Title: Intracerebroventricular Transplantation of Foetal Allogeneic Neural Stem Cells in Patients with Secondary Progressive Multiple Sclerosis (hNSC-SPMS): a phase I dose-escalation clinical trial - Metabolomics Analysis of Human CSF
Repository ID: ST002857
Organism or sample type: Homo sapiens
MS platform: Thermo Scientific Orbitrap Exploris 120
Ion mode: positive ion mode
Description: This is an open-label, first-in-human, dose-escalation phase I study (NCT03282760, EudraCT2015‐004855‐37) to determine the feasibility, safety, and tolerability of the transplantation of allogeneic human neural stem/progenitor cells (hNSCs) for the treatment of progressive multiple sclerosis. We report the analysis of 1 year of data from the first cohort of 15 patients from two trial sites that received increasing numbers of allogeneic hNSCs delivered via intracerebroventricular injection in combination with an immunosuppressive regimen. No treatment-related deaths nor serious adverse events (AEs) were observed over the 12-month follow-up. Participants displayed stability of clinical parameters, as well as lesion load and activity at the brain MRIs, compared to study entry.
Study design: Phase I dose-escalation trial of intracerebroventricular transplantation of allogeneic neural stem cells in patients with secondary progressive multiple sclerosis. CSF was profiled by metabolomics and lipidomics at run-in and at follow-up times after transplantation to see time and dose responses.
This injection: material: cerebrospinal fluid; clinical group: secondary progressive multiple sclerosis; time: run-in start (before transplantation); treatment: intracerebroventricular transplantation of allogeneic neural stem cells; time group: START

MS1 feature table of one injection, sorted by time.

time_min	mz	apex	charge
0.68	730.6713	3.7e5	-
0.68	666.7220	3.6e5	-
0.68	556.7954	3.3e5	-
0.68	328.9986	2.7e5	-
0.68	512.8139	2.4e5	-
0.68	261.0944	2.1e5	-
0.68	170.9697	2.0e5	-
0.68	732.6690	2.0e5	-
0.68	385.1195	1.1e5	-
0.69	152.0220	7.2e5	-
0.69	211.0187	5.5e5	-
0.69	616.9476	4.9e5	-
0.69	127.0390	4.3e5	-
0.69	614.9505	4.0e5	-
0.69	436.8840	3.7e5	-
0.69	102.0551	3.0e5	-
0.69	263.0082	2.9e5	-
0.69	103.0391	2.4e5	-
0.69	117.0547	2.3e5	-
0.69	99.0442	1.9e5	-
0.69	160.0968	1.9e5	-
0.69	87.0805	1.8e5	-
0.69	263.0266	1.7e5	-
0.69	792.8208	1.6e5	-
0.69	163.0601	1.1e5	-
0.69	101.0599	7.9e4	-
0.69	332.0952	7.1e5	-
0.69	499.0333	6.4e5	-
0.69	501.0302	5.3e5	-
0.69	310.1132	5.3e5	-
0.69	84.0445	5.0e5	-
0.69	231.1451	4.3e5	-
0.69	115.0633	3.8e5	-
0.69	354.0771	3.6e5	-
0.69	276.1190	2.8e5	-
0.69	429.0623	2.2e5	-
0.69	335.0949	2.0e5	-
0.69	412.0358	2.0e5	-
0.70	249.1557	6.8e5	-
0.70	247.0924	6.1e5	-
0.70	238.9669	6.1e5	-
0.70	146.1175	4.9e5	-
0.70	233.0631	3.8e5	-
0.70	245.1356	3.8e5	-
0.70	246.1084	3.8e5	-
0.70	170.0326	3.4e5	-
0.70	133.0739	2.8e5	-
0.70	268.0904	2.4e5	-
0.70	162.9977	1.4e5	-
0.70	579.1714	1.4e5	-
0.70	277.0894	1.1e5	-
0.70	198.0873	5.7e5	-
0.70	187.0576	4.8e5	-
0.70	289.0468	4.4e5	-
0.70	210.9679	2.6e5	-
0.70	269.0743	2.1e5	-
0.70	266.0747	1.6e5	-
0.70	159.0636	1.4e5	-
0.71	244.0791	7.7e5	-
0.71	276.1441	7.3e5	-
0.71	267.0586	7.3e5	-
0.71	384.1154	7.0e5	-
0.71	258.9800	7.0e5	-
0.71	282.1196	6.7e5	-
0.71	176.1281	5.4e5	-
0.71	314.0845	5.3e5	-
0.71	137.0458	4.5e5	-
0.71	248.1492	4.5e5	-
0.71	274.0921	4.5e5	-
0.71	157.0971	4.2e5	-
0.71	245.0768	4.1e5	-
0.71	302.5727	4.0e5	2
0.71	141.0183	3.7e5	-
0.71	171.1127	3.6e5	-
0.71	349.0616	3.5e5	-
0.71	606.1410	3.4e5	-
0.71	252.9721	3.3e5	-
0.71	211.0688	3.3e5	-
0.71	247.1288	2.9e5	-
0.71	608.1439	2.7e5	-
0.71	605.1406	2.6e5	-
0.71	261.1444	2.4e5	-
0.71	186.1124	2.3e5	-
0.71	217.1546	2.3e5	-
0.71	224.1280	2.3e5	-
0.71	257.0743	2.3e5	-
0.71	233.1131	2.2e5	-
0.71	189.0733	1.8e5	-
0.71	291.0449	1.8e5	-
0.71	174.0136	1.5e5	-
0.71	152.0473	1.4e5	-
0.71	172.1331	1.1e5	-
0.71	371.0436	1.1e5	-
0.71	160.9644	9.9e4	-
0.71	189.1233	9.8e4	-
0.71	303.5737	5.0e5	-
0.71	165.0546	4.8e5	-
0.71	291.0699	4.5e5	-
0.71	148.0604	3.3e5	-
0.71	153.0407	3.1e5	-
0.71	304.5752	3.1e5	-
0.71	302.0730	2.4e5	-
0.71	153.0658	2.0e5	-
0.71	158.1175	1.4e5	-
0.71	115.0503	1.4e5	-
0.71	172.0967	1.3e5	-
0.71	174.1124	1.3e5	-
0.71	175.0477	1.2e5	-
0.71	201.9909	1.2e5	-
0.71	113.0347	9.6e4	-
0.71	173.1284	7.5e4	-
0.71	150.9355	7.4e4	-
0.71	182.9851	3.9e5	-
0.71	141.9586	3.6e5	-
0.71	191.9621	3.3e5	-
0.71	217.1045	3.1e5	-
0.71	250.0379	2.7e5	-
0.71	102.1279	1.7e5	-
0.71	146.0812	1.4e5	-
0.71	94.0652	1.3e5	-
0.71	280.9953	1.2e5	-
0.71	173.0784	1.1e5	-
0.71	270.9665	1.0e5	-
0.71	193.9591	1.0e5	-
0.72	132.9873	5.7e5	-
0.72	135.0029	5.6e5	-
0.72	114.0551	3.4e5	-
0.72	261.1308	2.2e5	-
0.72	128.0707	2.0e5	-
0.72	210.0500	1.5e5	-
0.72	151.0352	1.2e5	-
0.72	172.9769	1.1e5	-
0.72	168.0630	1.0e5	-
0.72	265.0231	8.4e4	-
0.72	218.9197	6.7e4	-
0.72	156.0421	5.5e4	-
0.72	265.9980	5.2e5	-
0.72	230.0213	2.6e5	-
0.72	267.9951	1.7e5	-
0.72	239.1489	7.7e4	-
0.72	312.7823	7.3e4	-
0.72	199.1805	6.9e4	-
0.72	441.1886	6.8e4	-
0.72	195.1227	5.4e4	-
0.72	183.0863	5.1e4	-
0.73	285.2424	1.5e5	-
0.73	372.7379	9.1e4	-
0.73	374.7350	8.1e4	-
0.73	316.7764	6.7e4	-
0.73	350.9072	5.3e4	-
0.73	430.6967	4.9e4	-
0.73	205.0971	9.0e4	-
0.73	99.0137	8.1e4	-
0.73	170.9698	5.8e4	-
0.73	187.1263	5.6e4	-
0.73	370.7408	5.3e4	-
0.74	188.0706	6.6e4	-
0.74	477.1464	1.8e5	-
0.74	185.1284	9.9e4	-
0.74	582.2075	7.2e4	1
0.74	432.6938	5.9e4	-
0.75	380.6965	4.7e4	-
0.76	204.9615	1.2e5	-
0.76	268.7730	6.2e4	-
0.76	262.9201	5.8e4	-
0.77	147.0029	2.2e5	-
0.77	266.7761	1.2e5	-
0.77	264.7791	9.6e4	-
0.77	326.7317	8.9e4	3
0.77	210.8145	4.8e4	-
0.78	99.5124	2.4e5	-
0.78	324.7348	1.5e5	-
0.78	316.9388	5.5e4	-
0.78	125.0711	4.6e4	-
0.78	208.8175	1.5e5	-
0.78	442.6492	5.1e4	-
0.79	236.9982	3.7e5	1
0.79	258.9801	1.2e5	-
0.79	384.6905	6.9e4	-
0.79	478.1462	5.8e4	-
0.79	189.8883	1.2e5	-
0.79	382.6934	9.7e4	-
0.79	322.7378	9.0e4	-
0.79	98.0136	8.8e4	-
0.79	191.8854	7.9e4	-
0.79	281.9224	4.7e4	-
0.80	149.9404	4.5e5	-
0.80	206.8204	1.5e5	-
0.80	151.9374	1.5e5	-
0.80	182.9475	7.2e4	-
0.80	213.9829	7.2e4	-
0.80	300.8259	6.5e4	-
0.80	131.9299	5.6e5	-
0.80	125.9863	7.3e4	-
0.80	298.8291	7.2e4	-
0.80	107.0195	6.7e4	-
0.80	170.9610	1.8e5	-
0.80	190.9669	5.6e4	-
0.80	163.9560	5.0e4	-
0.81	173.9567	9.3e4	-
0.81	175.9544	6.9e4	-
0.81	212.0431	6.2e4	-
0.81	119.0292	6.0e4	-
0.81	168.9824	8.2e4	-
0.81	189.9716	5.4e4	-
0.81	106.5202	5.2e4	-
0.82	105.5200	4.6e5	-
0.82	127.9795	4.5e5	-
0.82	110.5219	3.4e5	-
0.82	145.9899	2.5e5	-
0.82	94.0452	2.2e5	-
0.82	133.9269	1.8e5	-
0.82	169.0059	1.3e5	-
0.82	150.0199	1.1e5	-
0.82	157.0095	9.7e4	-
0.82	138.5120	8.2e4	-
0.82	119.5231	7.6e4	-
0.82	143.0396	6.7e4	-
0.82	313.0119	5.4e4	-
0.82	224.9957	4.9e4	-
0.82	167.0128	4.9e4	-
0.82	100.0289	4.6e4	-
0.82	82.5371	7.3e5	-
0.82	271.9852	1.5e5	-
0.82	201.9909	1.3e5	-
0.82	125.9864	9.7e4	-
0.82	83.5359	9.2e4	-
0.82	308.8578	8.6e4	-
0.82	134.0393	7.9e4	-
0.82	72.0807	7.9e4	-
0.82	180.9505	7.1e4	-
0.82	280.9954	5.5e4	-
0.82	172.0185	4.7e4	-
0.83	158.9977	5.2e4	-
0.83	173.9960	4.6e4	-
0.83	110.5188	5.8e4	-
0.84	108.0151	3.0e5	-
0.84	99.0099	2.9e5	-
0.84	186.0086	4.9e4	-
0.84	186.9926	2.3e5	-
0.84	182.0291	8.4e4	-
0.84	83.0375	7.2e4	-
0.85	173.9848	1.2e5	-
0.85	137.9875	1.1e5	-
0.85	119.0294	8.6e4	-
0.85	214.0035	5.5e4	-
0.85	160.9711	5.3e4	-
0.85	162.9927	4.9e4	-
0.86	176.0134	4.9e4	-
0.86	126.9717	1.1e5	-
0.86	140.9958	4.7e4	-
0.87	170.9816	8.4e4	-
0.87	169.9773	6.2e4	-
0.87	191.9827	4.7e4	-
0.87	176.9719	4.6e4	-
0.87	190.9875	1.3e5	-
0.87	178.9749	7.6e4	-
0.87	142.9664	6.3e4	-
0.87	217.0032	4.9e4	-
0.88	304.5753	5.8e4	-
0.88	303.5738	5.0e4	-
0.89	204.1230	5.9e5	1
0.89	186.9562	5.3e4	-
0.89	211.0689	4.7e4	-
0.89	160.9644	1.6e5	-
0.89	173.0420	1.5e5	-
0.89	224.1281	7.3e4	-
0.89	140.9873	1.7e5	-
0.89	135.0030	1.3e5	-
0.89	230.9825	1.3e5	-
0.89	128.9509	7.8e4	-
0.90	372.1003	3.2e5	-
0.90	304.9122	7.9e4	3
0.90	239.2006	6.2e4	-
0.90	129.0184	5.5e5	-
0.90	175.0237	4.1e5	1
0.90	262.1286	3.7e5	-
0.90	147.0288	3.1e5	-
0.90	230.9901	3.1e5	-
0.90	229.1547	2.7e5	-
0.90	212.0077	2.5e5	-
0.90	133.0319	2.3e5	-
0.90	246.9535	2.2e5	-
0.90	152.0473	1.8e5	-
0.90	306.9859	1.7e5	-
0.90	157.0131	1.6e5	-
0.90	409.0194	1.6e5	-
0.90	460.9628	1.5e5	-
0.90	165.0070	1.4e5	-
0.90	145.5128	1.4e5	-
0.90	291.9761	1.4e5	-
0.90	153.4990	1.4e5	-
0.90	282.9303	1.4e5	-
0.90	139.0026	1.3e5	-
0.90	159.0274	1.2e5	-
0.90	166.0723	1.2e5	-
0.90	269.9695	1.2e5	-
0.90	291.9876	1.1e5	-
0.90	144.4937	1.1e5	-
0.90	427.0170	8.6e4	-
0.90	157.0208	8.3e4	-
0.90	299.9701	7.2e4	-
0.90	491.8924	7.2e4	-
0.90	275.0087	6.5e4	-
0.90	202.0291	6.2e4	-
0.90	291.9512	5.6e4	-
0.90	281.9224	5.1e4	-
0.90	107.0399	4.7e4	-
0.91	335.9775	7.8e5	-
0.91	437.9729	7.0e5	-
0.91	285.9848	4.7e5	-
0.91	233.9821	3.7e5	-
0.91	193.0343	3.2e5	-
0.91	205.0287	2.8e5	-
0.91	236.9982	2.7e5	-
0.91	241.1546	2.7e5	-
0.91	295.9743	2.3e5	-
0.91	307.0240	1.8e5	-
0.91	292.9590	1.8e5	-
0.91	476.3220	1.6e5	-
0.91	219.9665	1.5e5	-
0.91	290.9785	1.4e5	-
0.91	297.9712	1.2e5	-
0.91	174.0341	1.1e5	-
0.91	197.9848	1.0e5	-
0.91	201.9558	1.0e5	-
0.91	291.0822	9.1e4	-
0.91	213.0758	8.2e4	-
0.91	225.9797	7.9e4	-
0.91	286.9833	7.7e4	-
0.91	251.9927	7.3e4	-
0.91	98.9845	6.7e4	-
0.91	262.9978	6.7e4	-
0.91	125.0711	6.4e4	-
0.91	344.9306	5.0e4	-
0.91	183.9692	4.7e4	-
0.91	79.0178	2.5e5	-
0.91	113.0347	1.6e5	-
0.91	375.9962	1.5e5	-
0.91	250.0380	1.3e5	-
0.91	88.0232	4.9e4	-
0.91	98.0345	4.8e4	-
0.92	165.0547	7.4e5	1
0.92	133.5149	3.1e5	-
0.92	260.9724	2.8e5	-
0.92	229.9747	2.5e5	-
0.92	136.0758	1.4e5	-
0.92	162.0761	1.2e5	-
0.92	271.0012	1.0e5	-
0.92	262.9694	8.8e4	-
0.92	171.1128	7.5e4	-
0.92	147.0441	7.1e4	-
0.92	123.0442	5.4e4	-
0.92	90.5071	2.1e5	-
0.92	154.0475	7.2e4	-
0.92	293.2085	6.9e4	-
0.92	353.2663	6.7e4	-
0.92	240.9872	5.5e4	-
0.93	261.0581	1.2e5	-
0.93	359.3157	2.9e5	-
0.93	181.0529	5.7e4	-
0.93	155.9929	4.8e4	-
0.94	119.0294	7.7e4	-
0.94	191.0550	6.8e4	-
0.94	305.0980	5.2e5	1
0.94	327.0800	2.2e5	-
0.94	200.5255	1.1e5	-
0.94	148.0605	1.1e5	-
0.94	142.9665	5.6e4	-
0.94	359.0173	7.7e4	-
0.94	189.0174	7.3e4	-
0.95	90.5070	2.3e5	-
0.95	170.9815	6.8e4	-
0.95	190.9875	1.1e5	-
0.96	101.0116	6.1e4	-
0.96	537.1498	5.7e4	-
0.96	283.2268	4.7e4	-
0.96	449.2942	9.5e4	-
0.97	341.3050	1.1e5	1
0.97	298.0817	7.0e4	-
0.97	180.0122	5.3e4	-
0.97	168.0134	5.0e4	-
0.98	389.1119	1.4e5	-
0.98	89.0109	5.1e4	-
0.98	87.5056	4.7e4	-
0.98	243.1591	4.6e4	-
0.98	656.2266	5.8e4	-
0.98	174.9567	4.6e4	-
0.98	111.0204	7.3e5	-
0.99	119.0294	6.7e4	-
1.00	520.1391	1.0e5	-
1.00	83.0856	5.0e4	-
1.00	70.0125	1.7e5	-
1.00	534.3278	4.9e4	-
1.01	446.1196	1.5e5	-
1.01	87.0441	1.5e5	-
1.01	221.9821	8.8e4	-
1.01	71.0290	6.9e4	-
1.01	173.9596	5.9e4	-
1.01	133.0991	4.6e4	-
